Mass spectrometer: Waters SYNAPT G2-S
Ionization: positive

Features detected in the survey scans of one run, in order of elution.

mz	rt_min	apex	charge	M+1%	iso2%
159.043	0.06	3.5e2	-	-	-
109.077	0.11	5.7e2	-	-	-
214.916	0.11	3.6e2	-	-	-
158.046	0.14	4.3e2	-	-	-
217.103	0.15	5.1e2	-	-	-
139.087	0.17	3.6e2	-	-	-
163.039	0.18	7.2e2	-	-	-
217.106	0.18	4.4e2	-	-	-
279.093	0.18	4.1e2	-	-	-
217.104	0.20	4.3e2	-	-	-
123.092	0.21	3.9e2	-	-	-
171.152	0.21	4.9e2	-	-	-
122.097	0.21	3.6e2	-	-	-
132.965	0.23	6.4e2	-	-	-
250.858	0.28	5.4e2	-	-	-
118.979	0.29	5.6e2	-	-	-
235.169	0.29	5.2e2	-	-	-
158.047	0.29	3.7e2	-	-	-
216.911	0.29	3.6e2	-	-	-
113.964	0.30	3.7e2	-	-	-
86.953	0.30	1.1e3	-	-	-
117.959	0.30	7.3e2	-	-	-
202.872	0.31	9.8e2	-	-	-
130.967	0.31	9.5e2	-	-	-
141.959	0.31	8.2e2	-	-	-
264.872	0.31	5.2e2	-	-	-
172.863	0.31	5.1e2	-	-	-
236.833	0.31	4.0e2	-	-	-
263.888	0.31	6.1e2	-	-	-
118.979	0.31	6.0e2	-	-	-
314.849	0.31	4.5e2	-	-	-
168.919	0.31	4.0e2	-	-	-
245.866	0.32	6.9e2	-	-	-
104.964	0.32	5.7e2	-	-	-
218.867	0.32	5.3e2	-	-	-
464.720	0.32	5.1e2	-	-	-
316.794	0.32	4.9e2	-	-	-
286.841	0.32	4.8e2	-	-	-
186.899	0.32	3.7e2	-	-	-
127.981	0.32	3.5e2	-	-	-
132.959	0.33	1.1e3	-	-	-
73.969	0.33	8.4e2	-	-	-
139.086	0.33	5.3e2	-	-	-
200.007	0.33	3.6e2	-	-	-
100.933	0.33	7.2e2	-	-	-
171.150	0.33	4.5e2	-	-	-
250.857	0.33	6.5e2	-	-	-
318.788	0.35	4.5e2	-	-	-
243.030	0.35	3.6e2	-	-	-
235.169	0.38	5.4e2	-	-	-
175.053	0.39	8.6e2	-	-	-
84.960	0.44	8.5e2	-	-	-
236.167	0.45	3.5e2	-	-	-
214.919	0.46	6.4e2	-	-	-
145.108	0.46	4.8e2	-	-	-
244.868	0.48	9.2e2	-	-	-
229.893	0.48	8.1e2	-	-	-
131.962	0.49	6.0e2	-	-	-
86.953	0.49	4.5e2	-	-	-
118.979	0.49	4.2e2	-	-	-
213.917	0.49	3.7e2	-	-	-
213.914	0.52	5.2e2	-	-	-
96.972	0.52	4.0e2	-	-	-
244.871	0.53	4.6e2	-	-	-
158.963	0.53	5.4e2	-	-	-
442.050	0.54	4.3e2	-	-	-
194.118	0.54	4.5e2	-	-	-
104.071	0.54	4.0e2	-	-	-
171.112	0.55	4.2e2	-	-	-
86.954	0.55	3.9e2	-	-	-
236.168	0.55	5.5e2	-	-	-
279.498	0.55	4.4e2	-	-	-
235.169	0.55	4.9e2	-	-	-
152.071	0.55	4.8e2	-	-	-
151.086	0.55	3.7e2	-	-	-
198.086	0.56	3.7e2	-	-	-
163.039	0.56	6.7e2	-	-	-
557.976	0.56	6.7e2	-	-	-
217.107	0.56	4.2e2	-	-	-
414.269	0.56	4.2e2	-	-	-
217.103	0.57	7.4e2	-	-	-
122.097	0.57	5.9e2	-	-	-
110.097	0.57	3.6e2	-	-	-
557.977	0.57	5.6e2	-	-	-
153.102	0.57	5.1e2	-	-	-
171.114	0.57	5.0e2	-	-	-
511.971	0.57	4.1e2	-	-	-
154.086	0.57	3.6e2	-	-	-
341.091	0.57	3.5e2	-	-	-
136.062	0.58	6.7e2	-	-	-
585.972	0.58	4.8e2	1	47	-
180.102	0.58	4.3e2	-	-	-
341.094	0.58	4.2e2	-	-	-
166.124	0.58	5.7e2	-	-	-
243.096	0.58	3.5e2	-	-	-
141.103	0.59	4.8e2	-	-	-
163.121	0.59	4.0e2	-	-	-
134.097	0.59	3.9e2	-	-	-
293.490	0.59	1.1e3	-	-	-
171.149	0.59	6.3e2	-	-	-
136.063	0.60	5.4e2	-	-	-
149.027	0.60	4.5e2	-	-	-
161.096	0.61	4.8e2	-	-	-
300.978	0.61	5.1e2	-	-	-
167.118	0.61	5.6e2	-	-	-
429.142	0.61	3.7e2	-	-	-
195.121	0.62	3.6e2	-	-	-
235.168	0.62	6.5e2	-	-	-
217.104	0.64	5.0e2	-	-	-
171.151	0.64	4.9e2	-	-	-
198.940	0.67	5.8e2	-	-	-
279.092	0.71	3.8e2	-	-	-
177.127	0.71	3.7e2	-	-	-
214.913	0.72	7.1e2	1	16	-
230.889	0.74	4.8e2	-	-	-
163.040	0.74	6.0e2	-	-	-
101.009	0.74	4.2e2	-	-	-
149.024	0.80	1.1e3	-	-	-
161.096	0.80	4.1e2	-	-	-
279.093	0.80	3.9e2	-	-	-
235.169	0.80	5.2e2	-	-	-
217.103	0.80	3.8e2	-	-	-
97.969	0.81	4.4e2	-	-	-
230.889	0.84	5.3e2	-	-	-
194.118	0.85	4.2e2	-	-	-
177.127	0.85	3.6e2	-	-	-
236.168	0.86	4.1e2	-	-	-
214.914	0.87	6.6e2	-	-	-
198.940	0.88	4.9e2	-	-	-
167.119	0.88	4.0e2	-	-	-
236.169	0.89	3.8e2	-	-	-
101.009	0.90	5.1e2	-	-	-
235.170	0.94	6.6e2	-	-	-
279.093	0.94	5.0e2	-	-	-
217.104	0.98	3.9e2	-	-	-
230.886	0.98	4.3e2	-	-	-
246.862	0.98	3.9e2	-	-	-
235.168	1.00	6.2e2	-	-	-
214.914	1.02	5.2e2	-	-	-
141.958	1.02	4.3e2	-	-	-
230.890	1.02	5.4e2	-	-	-
236.168	1.02	5.0e2	-	-	-
97.969	1.03	1.2e3	1	9	-
194.118	1.04	4.7e2	-	-	-
141.959	1.07	6.0e2	-	-	-
198.938	1.07	3.7e2	-	-	-
279.093	1.07	3.5e2	-	-	-
214.916	1.09	5.6e2	-	-	-
194.118	1.16	3.9e2	-	-	-
88.969	1.17	4.5e2	-	-	-
214.916	1.19	5.5e2	-	-	-
198.940	1.20	3.5e2	-	-	-
101.009	1.20	3.5e2	-	-	-
209.190	1.24	3.7e2	-	-	-
236.170	1.25	4.2e2	-	-	-
136.062	1.28	1.2e3	-	-	-
214.914	1.29	5.5e2	-	-	-
182.962	1.32	3.5e2	-	-	-
230.890	1.32	3.7e2	-	-	-
177.126	1.33	3.7e2	-	-	-
214.918	1.33	4.6e2	-	-	-
198.939	1.34	3.8e2	-	-	-
136.063	1.34	7.2e2	-	-	-
235.169	1.37	6.9e2	-	-	-
88.969	1.37	4.4e2	-	-	-
230.888	1.38	4.7e2	-	-	-
209.190	1.38	3.5e2	-	-	-
414.269	1.39	3.7e2	-	-	-
121.040	1.39	4.6e2	-	-	-
199.128	1.39	4.8e2	-	-	-
177.127	1.39	3.6e2	-	-	-
171.113	1.40	6.1e2	-	-	-
136.112	1.40	4.6e2	-	-	-
246.187	1.40	6.1e2	-	-	-
166.122	1.40	4.4e2	-	-	-
160.108	1.40	3.7e2	-	-	-
102.093	1.40	3.5e2	-	-	-
194.118	1.40	6.6e2	-	-	-
101.009	1.41	4.5e2	-	-	-
257.113	1.41	4.0e2	-	-	-
214.913	1.41	6.9e2	-	-	-
139.074	1.41	4.3e2	-	-	-
386.239	1.41	3.6e2	-	-	-
180.102	1.42	5.7e2	-	-	-
161.096	1.42	4.1e2	-	-	-
217.106	1.42	4.1e2	-	-	-
149.108	1.42	5.5e2	-	-	-
313.184	1.42	3.7e2	-	-	-
153.091	1.42	3.5e2	-	-	-
167.118	1.42	1.0e3	-	-	-
171.149	1.42	6.2e2	-	-	-
213.087	1.42	4.7e2	-	-	-
138.092	1.42	4.6e2	-	-	-
154.087	1.42	4.6e2	-	-	-
97.969	1.42	4.4e2	-	-	-
235.170	1.43	4.4e2	-	-	-
136.114	1.43	3.8e2	-	-	-
341.092	1.43	6.9e2	-	-	-
122.097	1.43	5.7e2	-	-	-
171.114	1.43	4.4e2	-	-	-
138.128	1.43	4.3e2	-	-	-
236.167	1.44	6.8e2	-	-	-
123.082	1.44	4.1e2	-	-	-
109.077	1.44	3.9e2	-	-	-
163.039	1.45	7.7e2	-	-	-
217.103	1.46	4.0e2	-	-	-
236.170	1.46	3.6e2	-	-	-
214.917	1.48	3.8e2	-	-	-
279.093	1.49	4.2e2	-	-	-
235.169	1.50	5.3e2	-	-	-
149.026	1.50	3.9e2	-	-	-
163.040	1.54	7.9e2	-	-	-
171.149	1.56	5.5e2	-	-	-
214.913	1.56	4.5e2	-	-	-
198.940	1.57	3.8e2	-	-	-
194.118	1.60	4.1e2	-	-	-
97.970	1.63	3.7e2	-	-	-
101.009	1.64	4.2e2	-	-	-
88.969	1.64	4.0e2	-	-	-
235.167	1.66	4.8e2	-	-	-
163.039	1.66	6.9e2	-	-	-
279.096	1.66	3.6e2	-	-	-
88.969	1.67	3.5e2	-	-	-
214.917	1.68	4.4e2	-	-	-
136.063	1.70	4.9e2	-	-	-
171.150	1.71	5.7e2	-	-	-
177.128	1.75	3.7e2	-	-	-
123.056	1.75	3.5e2	-	-	-
202.181	1.76	8.3e2	1	13	-
235.169	1.76	4.8e2	-	-	-
214.915	1.77	4.3e2	-	-	-
101.009	1.78	4.0e2	-	-	-
202.179	1.79	6.1e2	-	-	-
167.118	1.82	3.9e2	-	-	-
198.942	1.83	3.5e2	-	-	-
194.117	1.83	3.8e2	-	-	-
163.039	1.84	5.9e2	-	-	-
136.062	1.86	4.4e2	-	-	-
214.915	1.86	4.1e2	-	-	-
217.105	1.87	4.2e2	-	-	-
171.151	1.88	5.0e2	-	-	-
194.119	1.90	4.3e2	-	-	-
236.171	1.91	5.0e2	-	-	-
214.916	1.91	4.0e2	-	-	-
236.167	1.92	4.2e2	-	-	-
136.062	1.94	5.4e2	-	-	-
171.147	1.96	4.7e2	-	-	-
68.983	1.97	3.8e2	-	-	-
136.114	2.00	3.5e2	-	-	-
235.169	2.04	7.2e2	-	-	-
171.150	2.05	4.2e2	-	-	-
236.169	2.05	3.5e2	-	-	-
163.039	2.06	8.4e2	-	-	-
214.914	2.09	3.8e2	-	-	-
97.969	2.10	9.0e2	-	-	-
217.103	2.12	3.8e2	-	-	-
198.940	2.12	4.4e2	-	-	-
235.168	2.13	6.0e2	-	-	-
171.149	2.13	4.2e2	-	-	-
136.062	2.15	3.7e2	-	-	-
236.167	2.16	4.2e2	-	-	-
214.917	2.17	5.8e2	-	-	-
217.104	2.17	5.6e2	-	-	-
163.039	2.18	5.2e2	-	-	-
110.009	2.19	6.8e2	-	-	-
136.063	2.19	3.7e2	-	-	-
194.119	2.20	5.0e2	-	-	-
149.026	2.21	4.8e2	-	-	-
171.147	2.23	4.0e2	-	-	-
103.956	2.23	4.0e2	-	-	-
167.118	2.23	3.6e2	-	-	-
171.150	2.26	4.9e2	-	-	-
235.170	2.27	3.5e2	-	-	-
217.104	2.28	4.8e2	-	-	-
214.916	2.28	3.5e2	-	-	-
105.954	2.28	4.2e2	-	-	-
236.166	2.29	3.9e2	-	-	-
198.939	2.29	4.0e2	-	-	-
214.919	2.31	4.0e2	-	-	-
141.959	2.31	5.5e2	-	-	-
144.983	2.32	4.8e2	-	-	-
236.168	2.33	4.5e2	-	-	-
198.940	2.33	4.1e2	-	-	-
105.955	2.35	3.9e2	-	-	-
235.169	2.36	3.7e2	-	-	-
177.127	2.36	3.8e2	-	-	-
214.918	2.36	3.6e2	-	-	-
214.916	2.37	4.0e2	-	-	-
113.964	2.37	3.5e2	-	-	-
103.956	2.39	8.3e2	-	-	-
194.118	2.39	4.9e2	-	-	-
173.079	2.40	3.8e2	-	-	-
236.166	2.41	3.9e2	-	-	-
171.148	2.48	5.3e2	-	-	-
125.987	2.50	3.9e2	-	-	-
171.149	2.51	7.6e2	-	-	-
302.196	2.52	5.1e2	-	-	-
236.167	2.53	4.2e2	-	-	-
171.150	2.59	5.2e2	-	-	-
125.987	2.59	4.7e2	-	-	-
103.956	2.62	4.5e2	-	-	-
217.105	2.62	4.0e2	-	-	-
214.916	2.65	4.3e2	-	-	-
236.168	2.66	4.9e2	-	-	-
110.009	2.71	9.3e2	-	-	-
209.191	2.71	3.6e2	-	-	-
194.117	2.73	4.4e2	-	-	-
125.987	2.73	3.9e2	-	-	-
141.959	2.73	4.5e2	-	-	-
235.169	2.74	3.9e2	-	-	-
103.956	2.75	4.6e2	-	-	-
68.983	2.76	3.5e2	-	-	-
161.097	2.77	3.5e2	-	-	-
236.167	2.78	3.7e2	-	-	-
163.039	2.81	5.8e2	-	-	-
194.119	2.82	5.7e2	-	-	-
198.940	2.83	4.5e2	-	-	-
214.916	2.83	4.2e2	-	-	-
302.198	2.84	5.5e2	-	-	-
302.194	2.85	8.7e2	-	-	-
217.104	2.88	4.0e2	-	-	-
163.040	2.89	5.9e2	-	-	-
163.038	2.93	5.5e2	-	-	-
171.146	2.94	3.6e2	-	-	-
171.150	2.95	4.6e2	-	-	-
235.169	2.98	4.7e2	-	-	-
214.918	3.02	4.4e2	-	-	-
198.939	3.04	3.7e2	-	-	-
217.105	3.08	3.5e2	-	-	-
110.009	3.08	7.7e2	-	-	-
236.168	3.11	4.1e2	-	-	-
279.092	3.11	3.9e2	-	-	-
214.916	3.11	3.9e2	-	-	-
235.170	3.14	5.4e2	-	-	-
161.097	3.15	3.5e2	-	-	-
163.039	3.16	7.0e2	-	-	-
279.094	3.17	3.5e2	-	-	-
198.940	3.19	4.3e2	-	-	-
177.127	3.19	3.6e2	-	-	-
235.169	3.20	5.9e2	-	-	-
194.117	3.20	3.9e2	-	-	-
123.055	3.20	3.5e2	-	-	-
171.150	3.21	5.1e2	-	-	-
97.969	3.21	4.2e2	-	-	-
194.116	3.27	4.8e2	-	-	-
161.097	3.30	3.6e2	-	-	-
163.040	3.36	8.2e2	-	-	-
236.168	3.38	3.5e2	-	-	-
163.038	3.39	4.5e2	-	-	-
279.093	3.39	3.7e2	-	-	-
198.940	3.41	5.9e2	-	-	-
236.167	3.45	4.0e2	-	-	-
198.940	3.46	4.2e2	-	-	-
235.170	3.47	4.8e2	-	-	-
194.118	3.48	4.9e2	-	-	-
163.039	3.54	6.0e2	-	-	-
236.169	3.58	4.9e2	-	-	-
171.149	3.60	5.0e2	-	-	-
163.040	3.68	6.3e2	-	-	-
194.120	3.70	3.7e2	-	-	-
97.970	3.71	3.8e2	-	-	-
161.096	3.72	3.7e2	-	-	-
236.168	3.73	3.7e2	-	-	-
110.008	3.76	6.4e2	-	-	-
198.940	3.77	4.6e2	-	-	-
149.026	3.77	3.8e2	-	-	-
235.170	3.77	4.4e2	-	-	-
171.149	3.81	6.0e2	-	-	-
236.168	3.85	4.8e2	-	-	-
194.120	3.88	3.5e2	-	-	-
214.918	3.90	3.6e2	-	-	-
149.024	3.92	7.3e2	-	-	-
236.168	3.93	3.5e2	-	-	-
110.009	3.95	7.2e2	-	-	-
171.149	3.95	5.6e2	-	-	-
235.169	3.95	5.0e2	-	-	-
194.117	3.95	4.0e2	-	-	-
236.168	3.96	5.6e2	-	-	-
217.106	3.97	4.8e2	-	-	-
198.940	3.99	3.7e2	-	-	-
235.170	4.03	4.4e2	-	-	-
198.941	4.03	3.6e2	-	-	-
194.117	4.08	4.1e2	-	-	-
171.150	4.10	6.2e2	-	-	-
236.166	4.11	3.7e2	-	-	-
341.093	4.12	6.5e2	-	-	-
198.939	4.13	4.1e2	-	-	-
236.168	4.13	4.0e2	-	-	-
235.171	4.13	3.7e2	-	-	-
125.987	4.14	3.6e2	-	-	-
163.039	4.14	6.0e2	-	-	-
235.169	4.17	4.6e2	-	-	-
279.093	4.27	4.6e2	-	-	-
149.023	4.27	7.5e2	-	-	-
194.117	4.31	4.6e2	-	-	-
110.009	4.34	6.6e2	-	-	-
279.091	4.39	3.6e2	-	-	-
194.119	4.40	4.6e2	-	-	-
235.171	4.40	3.5e2	-	-	-
163.040	4.40	4.0e2	-	-	-
